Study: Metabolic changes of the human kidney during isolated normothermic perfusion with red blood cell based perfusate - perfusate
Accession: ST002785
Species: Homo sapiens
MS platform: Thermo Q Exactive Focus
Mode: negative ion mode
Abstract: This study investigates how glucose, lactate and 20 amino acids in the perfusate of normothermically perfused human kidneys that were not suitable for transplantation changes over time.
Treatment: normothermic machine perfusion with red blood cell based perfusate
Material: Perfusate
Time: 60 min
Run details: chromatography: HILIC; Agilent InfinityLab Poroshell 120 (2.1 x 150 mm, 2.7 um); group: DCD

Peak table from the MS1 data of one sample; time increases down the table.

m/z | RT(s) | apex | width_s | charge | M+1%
205.052 | 335 | 6.4e4 | 34 | - | -
126.998 | 335 | 6.2e4 | 34 | - | -
211.008 | 335 | 5.7e4 | 41 | - | -
89.001 | 336 | 2.1e5 | 1 | - | -
89.001 | 337 | 3.0e5 | 1 | - | -
179.034 | 337 | 5.1e4 | 62 | - | -
92.034 | 337 | 4.7e4 | 5 | - | -
105.019 | 337 | 4.0e4 | 4 | - | -
89.006 | 337 | 6.7e4 | 6 | - | -
158.126 | 337 | 3.7e4 | 10 | - | -
164.091 | 337 | 5.8e4 | 213 | - | -
186.974 | 338 | 6.6e4 | 4 | - | -
175.098 | 338 | 4.0e4 | 19 | - | -
258.996 | 338 | 4.9e4 | 51 | - | -
89.001 | 338 | 2.9e5 | 1 | - | -
313.051 | 339 | 9.5e4 | 37 | - | -
89.043 | 339 | 6.3e4 | 5 | - | -
92.034 | 339 | 3.9e4 | 2 | - | -
89.003 | 339 | 2.0e5 | 2 | - | -
180.012 | 339 | 3.8e4 | 46 | - | -
231.048 | 339 | 3.6e4 | 27 | - | -
89.007 | 339 | 5.8e4 | 3 | - | -
275.026 | 339 | 3.8e4 | 10 | - | -
89.002 | 340 | 3.2e5 | 2 | - | -
237.005 | 340 | 5.0e4 | 71 | - | -
89.047 | 341 | 3.0e5 | 3 | - | -
132.035 | 341 | 4.3e4 | 83 | - | -
89.001 | 342 | 3.0e5 | 4 | - | -
169.087 | 342 | 4.4e4 | 4 | - | -
71.014 | 342 | 4.2e4 | 3 | - | -
105.019 | 342 | 3.5e4 | 5 | - | -
92.034 | 342 | 3.9e4 | 7 | - | -
89.047 | 344 | 3.0e5 | 4 | - | -
71.014 | 344 | 3.5e4 | 2 | - | -
180.078 | 344 | 5.7e4 | 259 | - | -
186.923 | 344 | 4.1e4 | 46 | - | -
89.002 | 345 | 2.8e5 | 1 | - | -
114.024 | 347 | 5.6e4 | 23 | - | -
151.042 | 348 | 5.2e4 | 16 | - | -
71.014 | 348 | 3.5e4 | 4 | - | -
89.002 | 348 | 2.6e5 | 2 | - | -
105.019 | 348 | 4.0e4 | 4 | - | -
89.047 | 349 | 2.5e5 | 2 | - | -
157.011 | 349 | 9.1e4 | 129 | - | -
89.042 | 349 | 4.1e4 | 9 | - | -
89.047 | 349 | 2.6e5 | 6 | - | -
312.074 | 349 | 4.6e4 | 37 | - | -
285.270 | 350 | 3.5e4 | 11 | - | -
92.034 | 350 | 4.6e4 | 11 | - | -
89.002 | 351 | 2.4e5 | 5 | - | -
89.006 | 352 | 4.3e4 | 3 | - | -
105.019 | 352 | 3.9e4 | 4 | - | -
454.128 | 352 | 5.1e4 | 43 | - | -
89.002 | 353 | 2.2e5 | 5 | - | -
89.048 | 353 | 1.0e5 | 2 | - | -
105.019 | 353 | 3.7e4 | 2 | - | -
145.050 | 354 | 7.7e4 | 86 | - | -
89.047 | 354 | 2.0e5 | 6 | - | -
89.046 | 355 | 1.1e5 | 2 | - | -
235.120 | 355 | 5.9e4 | 219 | - | -
374.066 | 356 | 1.4e5 | 44 | 1 | 20
422.055 | 356 | 4.3e4 | 25 | - | -
311.070 | 356 | 2.8e5 | 53 | - | -
89.002 | 357 | 1.9e5 | 5 | - | -
129.017 | 357 | 8.4e4 | 122 | - | -
133.031 | 357 | 1.6e5 | 115 | - | -
89.047 | 359 | 1.7e5 | 4 | - | -
92.034 | 359 | 4.9e4 | 11 | - | -
89.006 | 360 | 4.1e4 | 4 | - | -
221.104 | 361 | 2.0e5 | 272 | - | -
365.100 | 361 | 1.2e5 | 43 | - | -
427.093 | 362 | 1.0e5 | 44 | - | -
89.047 | 364 | 1.6e5 | 3 | - | -
89.006 | 364 | 3.5e4 | 3 | - | -
319.152 | 365 | 4.2e4 | 103 | - | -
206.028 | 365 | 4.1e4 | 33 | - | -
89.002 | 365 | 1.6e5 | 2 | - | -
148.096 | 365 | 1.2e5 | 261 | - | -
320.107 | 365 | 6.8e4 | 39 | - | -
449.074 | 365 | 5.6e4 | 37 | - | -
182.028 | 366 | 1.2e5 | 46 | 1 | 9
89.047 | 366 | 1.5e5 | 6 | - | -
223.054 | 367 | 1.9e5 | 48 | - | -
183.004 | 367 | 9.7e4 | 46 | - | -
89.002 | 368 | 1.5e5 | 10 | - | -
138.019 | 368 | 1.0e5 | 56 | - | -
400.073 | 368 | 6.9e4 | 44 | - | -
92.034 | 368 | 5.0e4 | 3 | - | -
132.012 | 369 | 8.4e4 | 41 | - | -
89.002 | 370 | 9.2e4 | 3 | - | -
89.047 | 371 | 1.4e5 | 7 | - | -
92.034 | 372 | 4.7e4 | 3 | - | -
89.048 | 373 | 5.6e4 | 2 | - | -
323.058 | 373 | 3.6e4 | 23 | - | -
92.034 | 374 | 5.0e4 | 2 | - | -
287.051 | 376 | 6.3e4 | 48 | - | -
89.003 | 377 | 1.1e5 | 4 | - | -
89.046 | 378 | 1.1e5 | 3 | - | -
145.062 | 379 | 4.3e4 | 39 | - | -
89.002 | 380 | 9.5e4 | 1 | - | -
89.047 | 380 | 9.5e4 | 3 | - | -
92.034 | 380 | 5.1e4 | 8 | - | -
89.046 | 383 | 1.2e5 | 10 | - | -
171.947 | 383 | 3.5e4 | 74 | - | -
89.001 | 386 | 1.0e5 | 8 | - | -
299.080 | 388 | 5.3e4 | 47 | - | -
363.028 | 389 | 3.9e4 | 36 | - | -
264.107 | 391 | 1.7e5 | 51 | - | -
193.071 | 391 | 5.1e4 | 47 | - | -
326.099 | 392 | 2.4e5 | 52 | 1 | 15
89.002 | 393 | 8.0e4 | 4 | - | -
215.053 | 394 | 3.5e4 | 20 | - | -
89.047 | 394 | 8.9e4 | 5 | - | -
238.912 | 396 | 3.7e4 | 65 | - | -
151.040 | 398 | 3.7e4 | 48 | - | -
89.047 | 398 | 7.8e4 | 1 | - | -
104.043 | 399 | 1.1e5 | 43 | - | -
89.046 | 399 | 7.4e4 | 3 | - | -
185.043 | 403 | 5.1e4 | 41 | - | -
89.047 | 403 | 6.9e4 | 5 | - | -
243.899 | 404 | 2.6e5 | 53 | - | -
200.061 | 404 | 1.0e5 | 48 | - | -
171.831 | 404 | 7.1e4 | 90 | - | -
155.874 | 404 | 4.5e4 | 77 | - | -
127.001 | 404 | 1.5e5 | 55 | - | -
89.046 | 406 | 7.1e4 | 3 | - | -
89.001 | 408 | 6.2e4 | 7 | - | -
245.894 | 409 | 1.0e5 | 48 | - | -
169.834 | 409 | 1.4e5 | 83 | - | -
167.837 | 409 | 1.1e5 | 146 | - | -
283.103 | 412 | 6.7e4 | 28 | - | -
116.972 | 424 | 5.4e4 | 88 | - | -
256.059 | 424 | 4.2e4 | 64 | - | -
162.842 | 424 | 6.3e4 | 35 | - | -
164.839 | 424 | 5.1e4 | 28 | - | -
186.041 | 424 | 4.3e4 | 26 | - | -
170.046 | 425 | 3.0e5 | 46 | - | -
554.346 | 426 | 5.5e4 | 26 | 1 | 31
382.954 | 427 | 5.8e4 | 44 | - | -
96.986 | 427 | 8.2e4 | 276 | - | -
89.047 | 430 | 4.4e4 | 18 | - | -
140.986 | 431 | 8.0e4 | 105 | - | -
278.076 | 431 | 9.3e4 | 51 | - | -
373.061 | 436 | 8.5e4 | 53 | - | -
89.002 | 437 | 4.3e4 | 20 | - | -
107.015 | 437 | 3.8e4 | 67 | - | -
194.046 | 438 | 4.4e4 | 25 | - | -
165.837 | 439 | 1.3e5 | 53 | - | -
74.033 | 439 | 3.6e4 | 189 | - | -
276.077 | 439 | 2.2e5 | 50 | - | -
143.991 | 440 | 3.9e4 | 79 | - | -
163.840 | 441 | 1.3e5 | 53 | - | -
111.020 | 441 | 1.0e5 | 411 | - | -
457.136 | 441 | 7.3e4 | 39 | - | -
284.117 | 441 | 4.5e4 | 41 | - | -
192.856 | 443 | 4.1e4 | 69 | - | -
297.079 | 444 | 7.5e4 | 53 | - | -
304.977 | 444 | 4.4e4 | 54 | - | -
321.003 | 446 | 4.5e4 | 32 | - | -
248.080 | 446 | 4.0e4 | 19 | - | -
187.051 | 449 | 3.5e4 | 124 | - | -
319.006 | 452 | 1.1e5 | 43 | - | -
127.001 | 453 | 2.4e5 | 63 | - | -
332.083 | 453 | 1.0e5 | 68 | - | -
346.025 | 453 | 8.8e4 | 52 | - | -
190.859 | 453 | 6.3e4 | 69 | - | -
283.029 | 454 | 2.4e5 | 52 | - | -
282.033 | 454 | 6.7e4 | 51 | - | -
286.025 | 455 | 5.9e4 | 44 | - | -
105.989 | 456 | 3.5e4 | 102 | - | -
105.017 | 457 | 7.4e4 | 93 | - | -
276.986 | 457 | 5.8e4 | 51 | - | -
226.065 | 458 | 5.8e4 | 38 | - | -
125.900 | 460 | 3.6e4 | 5 | - | -
71.014 | 460 | 3.2e5 | 24 | - | -
381.101 | 462 | 4.6e4 | 44 | - | -
448.131 | 463 | 4.8e4 | 41 | - | -
374.148 | 464 | 1.5e5 | 33 | - | -
403.082 | 464 | 3.6e4 | 26 | - | -
463.093 | 464 | 9.1e4 | 32 | - | -
153.017 | 464 | 7.5e4 | 61 | - | -
466.142 | 464 | 3.8e4 | 35 | - | -
368.108 | 465 | 1.6e5 | 34 | - | -
373.152 | 465 | 3.4e4 | 27 | - | -
104.021 | 465 | 3.7e4 | 82 | - | -
186.045 | 466 | 9.1e4 | 1 | - | -
241.028 | 466 | 3.8e4 | 7 | - | -
221.070 | 466 | 3.8e4 | 32 | - | -
204.056 | 466 | 3.7e4 | 39 | - | -
243.055 | 467 | 3.0e5 | 54 | - | -
232.105 | 467 | 4.0e4 | 33 | - | -
162.049 | 468 | 1.0e5 | 51 | - | -
360.122 | 468 | 1.3e5 | 39 | 1 | 17
547.168 | 469 | 7.2e4 | 24 | - | -
265.075 | 469 | 4.0e4 | 25 | - | -
205.052 | 470 | 1.1e5 | 55 | - | -
264.072 | 470 | 2.9e5 | 36 | - | -
144.038 | 470 | 6.5e4 | 51 | - | -
114.028 | 470 | 5.5e4 | 49 | - | -
161.935 | 470 | 4.5e4 | 129 | - | -
